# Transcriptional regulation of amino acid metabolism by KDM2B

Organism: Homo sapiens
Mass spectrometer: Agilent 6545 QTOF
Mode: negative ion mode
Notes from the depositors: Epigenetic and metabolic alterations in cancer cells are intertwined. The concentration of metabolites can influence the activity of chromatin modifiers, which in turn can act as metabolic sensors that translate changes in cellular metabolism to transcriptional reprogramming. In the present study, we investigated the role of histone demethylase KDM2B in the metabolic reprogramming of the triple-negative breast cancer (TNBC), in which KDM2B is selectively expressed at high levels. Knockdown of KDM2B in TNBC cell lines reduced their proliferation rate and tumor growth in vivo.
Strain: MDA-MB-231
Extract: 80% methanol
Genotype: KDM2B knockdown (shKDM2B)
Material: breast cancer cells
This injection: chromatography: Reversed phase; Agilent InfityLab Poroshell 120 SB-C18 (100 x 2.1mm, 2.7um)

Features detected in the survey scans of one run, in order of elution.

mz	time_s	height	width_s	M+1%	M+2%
395.2444	863	1.0e5	4	26	-
495.0076	863	9.2e4	15	-	-
627.0486	863	4.5e4	8	-	-
362.9886	863	4.3e4	8	-	-
384.9920	863	5.5e4	16	-	-
173.1172	863	1.8e5	2	-	-
432.9916	863	7.8e4	10	-	-
405.0166	865	1.1e5	36	-	-
513.0182	865	9.3e4	68	-	-
103.0230	865	8.8e4	14	-	-
357.2281	865	5.9e4	7	-	-
645.0388	865	4.2e4	5	-	-
283.1916	865	7.6e4	8	-	-
617.0263	865	6.6e4	43	-	-
180.9879	865	6.0e4	24	-	-
645.0183	865	3.9e4	8	-	-
479.0140	866	7.7e4	24	-	-
502.9951	866	6.9e4	5	-	-
575.0154	866	6.9e4	35	-	-
390.2398	867	1.1e5	4	24	-
331.2489	867	5.5e4	5	-	-
453.2869	868	3.0e5	4	26	-
497.0059	868	8.0e4	7	-	-
291.1603	868	7.0e4	3	19	-
229.1805	868	1.1e5	4	18	-
581.0235	868	9.8e4	100	25	-
241.1445	868	6.9e4	7	-	-
540.9915	868	6.4e4	21	-	-
679.0207	868	5.2e4	23	-	-
603.0080	868	4.9e4	6	-	-
344.9972	868	3.9e4	12	-	-
595.0423	869	6.8e4	22	-	-
635.0142	869	4.2e4	24	-	-
249.1493	869	9.5e4	4	-	-
529.0111	869	8.7e4	6	-	-
535.0022	869	8.0e4	10	-	-
572.9991	869	7.7e4	77	-	-
543.0261	869	7.5e4	23	-	-
475.0209	869	6.7e4	8	23	-
507.0070	869	5.9e4	4	-	-
623.0355	869	5.1e4	44	-	-
447.1348	870	1.1e5	5	26	-
213.1493	870	5.1e4	5	-	-
647.0555	871	6.3e4	9	-	-
376.9859	871	3.9e4	5	-	-
615.0484	871	1.1e5	82	-	-
495.0076	871	8.2e4	45	-	-
451.0024	871	8.0e4	30	-	-
609.0193	871	5.9e4	44	-	-
639.0694	871	3.8e4	5	-	-
563.0332	872	9.8e4	86	-	-
629.0256	872	8.6e4	89	-	-
351.1818	872	8.4e4	5	21	-
432.9918	872	7.3e4	10	-	-
394.2959	872	4.9e4	5	-	-
333.0189	872	4.6e4	3	-	-
289.0871	873	2.3e5	4	-	-
407.0778	873	1.7e5	5	30	-
327.1641	873	1.3e5	18	-	-
329.1969	873	8.7e4	4	-	-
293.1399	873	7.9e4	7	-	-
397.0109	873	5.5e4	7	-	-
247.0585	874	1.2e5	5	-	-
545.0057	874	7.3e4	4	23	-
229.1441	874	5.7e4	4	-	-
238.0717	874	4.9e4	4	-	-
454.1002	874	2.1e5	4	-	-
633.0371	874	1.1e5	71	-	-
475.0013	874	7.6e4	8	-	-
455.0974	875	3.4e5	4	25	-
417.0591	875	2.6e5	4	22	-
179.0136	875	1.5e5	150	-	-
301.2024	875	1.5e5	5	16	-
601.0304	875	1.5e5	83	-	-
411.0890	875	1.3e5	4	28	-
463.0014	875	7.5e4	26	-	-
371.0540	875	7.1e4	3	29	-
429.0174	875	5.7e4	4	-	-
377.0040	875	4.8e4	9	-	-
699.1511	875	4.2e4	2	-	-
365.0044	875	4.1e4	5	-	-
286.9966	875	3.8e4	15	-	-
599.0155	875	7.8e4	78	-	-
539.0154	875	6.8e4	5	-	-
382.5511	875	5.8e4	21	-	-
571.0011	875	5.6e4	7	-	-
385.0109	875	4.3e4	8	-	-
363.0068	875	4.1e4	15	-	-
285.0007	875	3.7e4	5	-	-
255.1964	876	8.0e4	5	-	-
577.0124	876	7.7e4	45	-	-
545.0419	876	7.0e4	2	-	-
679.0611	876	5.2e4	9	-	-
627.0493	876	5.1e4	7	-	-
651.0280	877	9.7e4	72	-	-
565.0120	877	9.2e4	5	25	-
605.0042	877	9.0e4	81	22	-
665.0439	877	7.7e4	71	-	-
507.0070	877	7.4e4	4	-	-
661.0319	877	7.1e4	74	-	-
509.0053	877	6.9e4	20	-	-
697.0496	877	6.0e4	70	-	-
539.0333	877	5.7e4	3	-	-
315.1819	877	7.5e4	5	-	-
464.3031	878	1.5e5	4	40	-
103.0230	878	8.6e4	14	-	-
411.0073	878	5.8e4	23	-	-
187.0425	878	7.7e4	44	-	-
282.9815	878	5.5e4	4	-	-
535.0201	881	7.6e4	9	-	-
505.9884	881	6.8e4	51	-	-
539.0155	881	6.2e4	22	-	-
511.0018	881	6.0e4	4	-	-
439.1193	881	5.2e4	4	-	-
603.0077	881	5.2e4	24	-	-
667.0217	881	4.3e4	36	-	-
567.0078	881	8.8e4	64	-	-
647.0553	881	6.4e4	3	-	-
593.0258	881	5.7e4	4	-	-
160.9755	881	4.5e4	4	-	-
300.9917	881	3.7e4	4	-	-
535.0022	882	7.3e4	29	-	-
475.0209	882	6.2e4	6	-	-
384.9918	882	4.5e4	8	-	-
285.0006	882	3.9e4	9	-	-
365.0237	882	3.8e4	10	-	-
423.2401	882	7.0e4	4	-	-
353.1360	883	4.3e4	5	-	-
301.0125	883	3.9e4	3	-	-
313.2388	883	1.3e5	21	20	-
397.1087	883	7.5e4	4	33	-
406.9952	883	4.7e4	42	-	-
729.0174	883	4.5e4	9	-	-
376.9854	883	4.1e4	8	-	-
683.0332	884	8.0e4	69	-	-
521.9843	884	4.3e4	41	-	-
619.0205	884	1.3e5	80	-	-
287.2233	884	1.1e5	11	-	-
693.0391	884	6.1e4	53	-	-
470.9892	884	5.4e4	4	-	-
677.0458	884	4.6e4	24	-	-
241.1810	884	4.5e4	7	-	-
432.9919	885	6.0e4	4	-	-
593.0441	885	5.7e4	3	-	-
476.9984	885	5.4e4	5	-	-
663.0290	885	4.9e4	6	-	-
627.0483	885	4.6e4	4	-	-
699.0292	885	3.7e4	31	-	-
341.1792	885	1.5e5	9	25	-
637.0118	885	9.7e4	83	-	-
635.0147	885	4.4e4	43	-	-
180.8988	885	4.2e4	5	-	-
615.0076	888	6.7e4	5	-	-
477.0182	888	5.8e4	4	-	-
335.0728	888	5.6e4	6	-	-
458.9898	888	4.5e4	4	-	-
283.1917	889	1.6e5	6	22	-
669.0161	889	7.3e4	71	-	-
502.9952	889	6.8e4	7	-	-
711.0278	889	6.8e4	49	-	-
329.1970	889	6.8e4	4	-	-
497.0058	889	6.8e4	16	-	-
631.0212	889	6.4e4	66	-	-
507.0070	889	6.2e4	22	-	-
675.0500	889	6.0e4	17	-	-
641.0249	889	4.9e4	52	-	-
394.9949	889	4.4e4	9	-	-
647.0550	889	6.9e4	8	-	-
403.5560	889	4.8e4	28	-	-
621.0366	889	4.2e4	15	-	-
327.1641	890	3.6e5	6	19	-
357.2280	890	2.3e5	8	23	-
247.0281	890	1.4e5	8	-	-
511.0209	890	6.9e4	25	-	-
343.2130	890	5.4e4	8	-	-
627.0500	890	4.3e4	5	-	-
653.0446	890	3.7e4	7	-	-
467.2805	891	6.3e4	3	-	-
201.1491	891	5.6e4	4	-	-
161.0444	891	5.1e4	8	-	-
725.0437	891	4.6e4	38	-	-
300.9918	891	4.1e4	3	-	-
385.0111	891	3.7e4	9	-	-
489.0168	891	5.6e4	10	-	-
180.9880	891	5.5e4	12	-	-
285.2071	892	1.1e5	8	24	-
476.9985	892	5.4e4	10	-	-
419.0320	892	5.3e4	5	-	-
415.0023	892	5.2e4	5	-	-
447.0272	892	4.8e4	3	-	-
743.0352	892	4.6e4	71	-	-
561.0175	893	7.9e4	9	-	-
464.9990	893	6.3e4	8	-	-
501.0368	893	6.3e4	3	-	-
593.0426	893	6.1e4	6	-	-
475.0013	893	5.9e4	32	-	-
445.0104	893	5.8e4	16	-	-
296.6171	893	3.8e4	5	-	-
529.0111	893	9.0e4	44	-	-
541.0121	893	6.0e4	5	-	-
